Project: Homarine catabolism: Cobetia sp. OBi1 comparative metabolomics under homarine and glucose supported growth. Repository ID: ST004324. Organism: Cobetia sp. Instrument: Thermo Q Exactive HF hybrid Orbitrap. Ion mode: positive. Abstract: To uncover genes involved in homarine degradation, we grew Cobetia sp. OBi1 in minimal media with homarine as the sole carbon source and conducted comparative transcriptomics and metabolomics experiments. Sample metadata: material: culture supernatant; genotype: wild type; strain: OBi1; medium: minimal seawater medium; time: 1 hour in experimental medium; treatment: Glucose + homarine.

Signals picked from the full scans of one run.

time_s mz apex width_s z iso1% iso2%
80 165.139 1.7e4 19 - - -
81 138.103 3.3e4 65 - - -
81 117.066 1.9e4 43 - - -
81 145.097 1.9e4 7 - - -
81 340.349 1.9e4 7 - - -
82 338.093 3.4e4 44 - - -
82 218.155 2.5e4 12 - - -
82 398.995 2.1e4 9 - - -
82 428.207 2.0e4 12 - - -
82 141.102 1.7e4 13 - - -
83 127.123 1.6e4 9 - - -
83 112.113 1.6e4 7 - - -
84 412.122 8.2e4 7 1 26 -
84 440.153 3.4e4 5 - - -
84 186.222 2.3e4 9 - - -
84 164.067 2.2e4 18 - - -
84 359.205 1.9e4 8 - - -
84 438.379 1.7e4 6 - - -
85 356.132 1.0e5 10 1 32 -
85 340.084 3.9e4 62 - - -
85 554.176 2.7e4 5 - - -
85 175.098 2.7e4 24 - - -
85 243.055 1.7e4 11 - - -
86 680.481 8.2e4 9 1 44 -
86 663.455 4.7e4 11 1 55 -
86 628.196 3.2e4 4 - - -
86 721.507 3.2e4 9 - - -
86 342.117 2.9e4 5 - - -
86 265.159 2.5e4 5 - - -
87 386.154 5.4e4 8 - - -
87 532.441 2.9e4 5 - - -
87 560.472 2.6e4 5 - - -
88 708.513 9.6e4 10 1 54 -
88 311.165 3.6e4 8 - - -
89 144.982 1.4e5 87 - - -
89 236.165 1.2e5 8 - - -
89 370.202 1.0e5 7 - - -
89 295.134 6.5e4 7 - - -
89 356.187 4.9e4 11 - - -
89 300.123 4.8e4 5 - - -
89 65.027 3.9e4 41 - - -
89 291.102 3.5e4 7 - - -
89 336.181 3.1e4 9 - - -
89 121.029 2.8e4 7 - - -
89 180.982 2.2e4 10 - - -
89 213.094 1.9e4 28 - - -
89 305.115 1.1e5 8 - - -
89 386.197 8.1e4 7 - - -
89 364.197 7.3e4 8 - - -
89 340.191 5.8e4 6 - - -
89 235.112 5.7e4 7 - - -
89 338.197 5.1e4 8 - - -
89 321.089 4.5e4 7 - - -
89 326.085 3.7e4 6 - - -
89 322.202 3.6e4 12 - - -
89 279.138 3.0e4 6 - - -
89 141.030 2.8e4 5 - - -
89 314.085 2.7e4 6 - - -
89 352.212 2.6e4 7 - - -
89 372.182 2.5e4 7 - - -
89 138.092 2.0e4 5 - - -
90 227.103 1.4e5 7 - - -
90 326.175 1.3e5 7 - - -
90 314.233 6.3e4 10 - - -
90 319.139 5.9e4 7 - - -
90 263.107 5.8e4 8 - - -
90 342.207 5.4e4 7 - - -
90 297.149 5.1e4 7 - - -
90 354.171 4.9e4 7 - - -
90 344.186 4.5e4 7 - - -
90 314.139 4.2e4 7 - - -
90 324.218 3.7e4 10 - - -
91 314.175 1.5e5 9 1 22 -
91 281.118 1.5e5 10 1 19 -
91 272.186 1.2e5 16 - - -
91 302.233 1.0e5 6 - - -
91 297.113 9.5e4 7 - - -
91 279.102 7.7e4 7 - - -
91 329.006 7.3e4 8 - - -
91 358.166 6.9e4 7 - - -
91 362.170 6.2e4 6 - - -
91 293.058 6.0e4 6 - - -
91 308.186 4.9e4 20 - - -
91 278.118 4.7e4 6 - - -
91 309.113 4.1e4 10 - - -
91 292.133 4.1e4 6 - - -
91 219.102 3.9e4 15 - - -
91 307.097 3.7e4 8 - - -
91 488.301 3.2e4 9 - - -
91 316.249 3.2e4 4 - - -
91 294.207 3.1e4 13 - - -
91 193.159 3.0e4 8 - - -
91 343.155 2.9e4 26 - - -
91 362.143 2.7e4 7 - - -
92 358.121 8.5e4 6 - - -
92 239.164 8.0e4 17 - - -
92 253.123 6.1e4 14 - - -
92 269.175 6.0e4 14 - - -
92 322.187 5.9e4 13 - - -
92 327.009 5.8e4 10 - - -
92 273.149 4.7e4 8 - - -
92 316.212 4.5e4 21 - - -
92 277.129 4.2e4 7 - - -
92 344.244 4.2e4 9 - - -
92 215.165 3.7e4 5 - - -
92 257.175 3.6e4 6 - - -
92 295.097 3.4e4 10 - - -
92 511.069 3.3e4 5 - - -
92 342.228 3.1e4 4 - - -
92 334.202 3.1e4 7 - - -
92 330.264 3.0e4 9 - - -
92 326.197 3.0e4 4 - - -
92 350.197 2.8e4 7 - - -
92 263.128 2.4e4 7 - - -
93 294.170 4.2e4 15 - - -
94 328.212 3.9e4 5 - - -
94 324.181 2.1e4 9 - - -
95 251.107 1.3e5 12 - - -
95 282.113 9.7e4 7 - - -
95 288.217 9.5e4 10 - - -
95 258.207 9.5e4 11 - - -
95 292.223 9.1e4 10 - - -
95 280.176 6.6e4 17 - - -
95 313.155 5.4e4 9 - - -
95 171.138 5.1e4 11 - - -
95 330.228 4.7e4 15 - - -
95 253.180 4.5e4 15 - - -
95 267.196 4.5e4 9 - - -
95 264.145 4.4e4 5 - - -
95 247.133 4.2e4 12 - - -
95 223.112 4.1e4 12 - - -
95 217.123 4.0e4 8 - - -
95 259.134 3.5e4 9 - - -
95 249.206 3.3e4 5 - - -
96 247.165 1.4e5 14 - - -
96 450.195 1.1e5 20 - - -
96 225.149 9.3e4 22 - - -
96 286.202 7.5e4 15 - - -
96 221.154 7.5e4 18 - - -
96 293.196 7.3e4 12 - - -
96 267.102 7.0e4 10 - - -
96 250.165 5.8e4 10 - - -
96 296.207 5.8e4 12 - - -
96 243.160 5.5e4 14 - - -
96 270.207 4.8e4 13 - - -
96 308.207 4.7e4 14 - - -
96 207.081 4.6e4 6 - - -
96 249.091 3.7e4 7 - - -
96 217.089 3.6e4 7 - - -
96 266.160 3.6e4 6 - - -
96 396.395 3.6e4 9 - - -
96 185.154 3.1e4 6 - - -
96 95.069 3.0e4 5 - - -
96 250.144 2.9e4 8 - - -
96 229.123 2.8e4 8 - - -
96 371.093 2.7e4 9 - - -
96 71.050 2.5e4 7 - - -
96 296.186 2.3e4 7 - - -
97 213.149 8.0e4 13 - - -
97 225.091 5.7e4 11 - - -
97 306.171 4.1e4 8 - - -
97 294.155 3.8e4 9 - - -
97 312.160 3.0e4 8 - - -
98 98.985 1.1e5 13 - - -
98 324.239 7.5e4 9 - - -
98 279.181 5.9e4 9 - - -
98 478.208 5.9e4 17 - - -
98 93.045 4.6e4 90 - - -
98 298.164 4.2e4 13 - - -
98 272.222 3.7e4 10 - - -
98 77.039 3.4e4 11 - - -
98 312.217 2.9e4 8 - - -
98 237.185 2.5e4 6 - - -
99 181.123 1.4e5 13 - - -
99 273.089 1.2e5 9 - - -
99 157.123 6.1e4 10 - - -
99 223.170 5.9e4 9 - - -
99 340.234 5.2e4 6 - - -
99 127.076 4.5e4 10 - - -
99 299.128 4.5e4 10 - - -
99 140.011 4.2e4 10 - - -
99 300.181 3.8e4 11 - - -
99 256.137 3.0e4 5 - - -
100 235.155 1.3e5 12 - - -
100 191.164 1.3e5 8 - - -
100 342.080 1.1e5 9 - - -
100 230.140 1.0e5 25 - - -
100 121.102 8.4e4 31 - - -
100 272.143 8.2e4 12 - - -
100 308.135 7.6e4 7 - - -
100 199.133 7.1e4 24 - - -
100 241.144 6.9e4 22 - - -
100 172.170 6.5e4 12 - - -
100 197.154 6.2e4 10 - - -
100 203.107 6.0e4 11 - - -
100 222.149 4.7e4 17 - - -
100 179.143 4.1e4 13 - - -
100 155.118 3.7e4 9 - - -
100 323.207 3.6e4 5 - - -
100 261.122 3.2e4 6 - - -
100 205.144 2.7e4 8 - - -
100 274.202 1.4e5 17 - - -
100 221.139 1.2e5 7 - - -
100 192.139 1.2e5 12 - - -
100 326.254 1.2e5 8 - - -
100 266.197 9.9e4 8 - - -
100 280.212 8.0e4 11 - - -
100 227.128 7.6e4 19 - - -
100 237.149 6.1e4 18 - - -
100 288.181 6.0e4 27 - - -
100 241.087 5.6e4 7 - - -
100 213.113 5.5e4 9 - - -
100 195.102 4.7e4 13 - - -
100 249.103 4.7e4 99 - - -
100 261.111 4.4e4 6 - - -
100 264.109 4.3e4 10 - - -
100 267.160 4.3e4 12 - - -
100 221.118 4.1e4 8 - - -
100 206.139 3.9e4 4 - - -
100 270.170 3.9e4 8 - - -
100 371.195 3.2e4 5 - - -
100 298.202 3.1e4 10 - - -
101 238.165 1.4e5 8 - - -
101 284.186 1.4e5 15 - - -
101 252.181 1.2e5 9 - - -
101 171.102 1.1e5 5 - - -
101 345.169 8.8e4 9 - - -
101 257.234 8.3e4 8 - - -
101 260.150 6.4e4 22 - - -
101 209.118 6.2e4 13 - - -
101 223.133 6.2e4 14 - - -
101 294.228 5.8e4 5 - - -
101 87.045 5.6e4 14 - - -
101 324.218 5.5e4 13 - - -
101 143.107 5.1e4 8 - - -
101 256.191 4.9e4 20 - - -
101 211.170 4.8e4 13 - - -
101 251.165 4.7e4 19 - - -
101 233.118 4.3e4 17 - - -
101 295.134 4.3e4 5 - - -
101 266.139 4.2e4 8 - - -
101 221.175 3.3e4 5 - - -
102 183.138 1.2e5 9 - - -
102 249.170 1.1e5 12 - - -
102 252.217 9.6e4 9 - - -
102 227.165 9.4e4 15 - - -
102 266.174 9.2e4 6 - - -
102 253.086 9.1e4 19 - - -
102 193.123 8.8e4 14 - - -
102 111.081 7.7e4 19 - - -
102 235.076 7.2e4 7 - - -
102 105.070 6.8e4 42 - - -
102 155.071 5.9e4 10 - - -
102 279.160 5.0e4 24 - - -
102 273.127 4.8e4 13 - - -
102 271.079 4.3e4 13 - - -
102 175.112 4.0e4 11 - - -
102 104.037 3.9e4 58 - - -
102 205.123 3.4e4 11 - - -
102 219.138 3.0e4 5 - - -
103 83.086 1.5e5 5 - - -
103 101.097 1.5e5 6 - - -
103 302.244 1.5e5 7 - - -
103 268.212 1.3e5 10 - - -
103 256.155 1.1e5 17 - - -
103 228.124 9.2e4 13 - - -
103 148.097 9.0e4 7 - - -
103 178.123 8.1e4 20 - - -
103 229.144 7.6e4 13 - - -
103 111.045 7.3e4 8 - - -
103 247.155 5.8e4 8 - - -
103 177.149 5.7e4 8 - - -
103 145.123 5.3e4 4 - - -
103 295.212 4.7e4 9 - - -
103 235.170 4.7e4 15 - - -
103 282.171 4.4e4 13 - - -
103 113.060 3.9e4 14 - - -
103 88.051 3.6e4 10 - - -
104 115.076 9.7e4 14 - - -
104 250.053 8.5e4 9 - - -
104 189.091 6.9e4 17 - - -
104 236.186 5.9e4 4 - - -
104 147.081 5.4e4 13 - - -
104 227.459 4.7e4 4 - - -
104 233.175 4.6e4 9 - - -
104 191.107 4.6e4 10 - - -
104 194.998 3.9e4 7 - - -
104 174.113 3.9e4 6 - - -
104 282.192 3.8e4 11 - - -
105 169.086 1.2e5 12 - - -
105 292.212 7.1e4 6 - - -
105 240.181 6.7e4 9 - - -
105 93.071 6.6e4 27 - - -
105 133.102 6.4e4 23 - - -
105 178.087 5.5e4 8 - - -
105 91.042 5.4e4 11 - - -
105 99.045 5.2e4 10 - - -
105 290.233 5.1e4 9 - - -
105 187.097 5.1e4 10 - - -
105 318.192 4.5e4 13 - - -
105 177.091 4.5e4 8 - - -
105 167.155 4.2e4 4 - - -
106 123.117 1.2e5 13 - - -
106 200.092 5.9e4 5 - - -
106 119.086 5.7e4 37 - - -
106 164.107 5.3e4 13 - - -
106 238.123 5.2e4 11 - - -
106 210.186 5.1e4 8 - - -
106 281.196 4.3e4 8 - - -
106 286.166 4.2e4 13 - - -
106 140.071 3.4e4 6 - - -
106 294.191 3.4e4 14 - - -
106 136.087 3.0e4 11 - - -
107 89.072 1.3e5 8 - - -
107 204.102 1.2e5 12 - - -
107 262.165 1.1e5 13 - - -
107 88.113 1.1e5 11 - - -
107 151.112 1.1e5 14 - - -
107 172.147 9.9e4 8 - - -
107 228.160 8.1e4 21 - - -
107 245.150 6.0e4 4 - - -
107 72.045 5.5e4 21 - - -
107 98.061 5.3e4 5 - - -
107 95.069 5.2e4 7 - - -
107 232.170 5.2e4 16 - - -
107 175.076 4.7e4 8 - - -
107 264.181 4.6e4 10 - - -
107 82.053 3.7e4 9 - - -
108 123.081 1.4e5 43 - - -
108 169.123 1.4e5 12 - - -
108 241.228 1.4e5 12 - - -
108 228.196 1.4e5 303 - - -
108 237.197 1.4e5 13 - - -
108 218.139 1.4e5 13 - - -
108 476.307 1.3e5 12 - - -
108 265.165 1.2e5 7 - - -
108 166.144 9.6e4 6 - - -
108 131.107 9.4e4 6 - - -
108 366.312 8.9e4 5 - - -
108 391.332 8.8e4 7 - - -
108 240.144 8.6e4 8 - - -
108 230.085 8.5e4 9 - - -
108 212.129 8.1e4 27 - - -
108 223.116 7.8e4 4 - - -
108 150.092 7.1e4 16 - - -
108 475.298 6.0e4 6 - - -
108 181.086 5.8e4 13 - - -
108 201.091 5.7e4 9 - - -
108 276.182 5.7e4 26 - - -
108 284.222 4.7e4 16 - - -
108 232.191 4.6e4 9 - - -
108 248.129 3.6e4 7 - - -
109 197.118 1.1e5 13 - - -
109 149.096 1.0e5 16 - - -
109 217.192 8.1e4 5 - - -
109 354.312 7.7e4 5 - - -
109 229.069 7.4e4 10 - - -
109 204.139 6.7e4 9 - - -
109 270.192 6.7e4 11 - - -
109 173.118 5.9e4 14 - - -
109 161.096 5.7e4 43 - - -
109 316.155 5.0e4 6 - - -
109 236.129 4.8e4 9 - - -
109 258.171 8.8e4 24 - - -
109 267.181 8.2e4 12 - - -
109 196.134 7.1e4 11 - - -
109 262.144 6.5e4 13 - - -
109 288.290 6.5e4 22 - - -
109 190.123 5.9e4 10 - - -
109 300.170 5.8e4 10 - - -
109 208.134 5.5e4 27 - - -
109 221.075 5.5e4 10 - - -
109 215.088 5.1e4 14 - - -
109 124.113 4.4e4 22 - - -
109 189.103 4.2e4 8 - - -
109 177.128 4.0e4 20 - - -
109 141.114 4.0e4 9 - - -
109 264.160 3.2e4 22 - - -
110 187.076 1.5e5 8 - - -
110 179.064 1.5e5 9 - - -
110 229.228 1.4e5 9 - - -
110 260.186 1.2e5 15 - - -
110 141.091 1.1e5 16 - - -
110 254.118 1.0e5 15 - - -
110 165.091 9.5e4 25 - - -
110 209.100 7.5e4 10 - - -
110 290.197 7.5e4 36 - - -
110 304.212 7.0e4 19 - - -
110 252.208 6.5e4 5 - - -
110 242.176 6.4e4 16 - - -
110 215.128 6.0e4 15 - - -
110 281.118 6.0e4 6 - - -
110 179.118 5.3e4 12 - - -
110 135.081 5.2e4 13 - - -
110 186.197 4.7e4 10 - - -
110 274.165 4.6e4 19 - - -
110 222.149 4.6e4 8 - - -
110 262.202 4.4e4 17 - - -
110 135.117 4.3e4 31 - - -
110 151.097 4.3e4 16 - - -
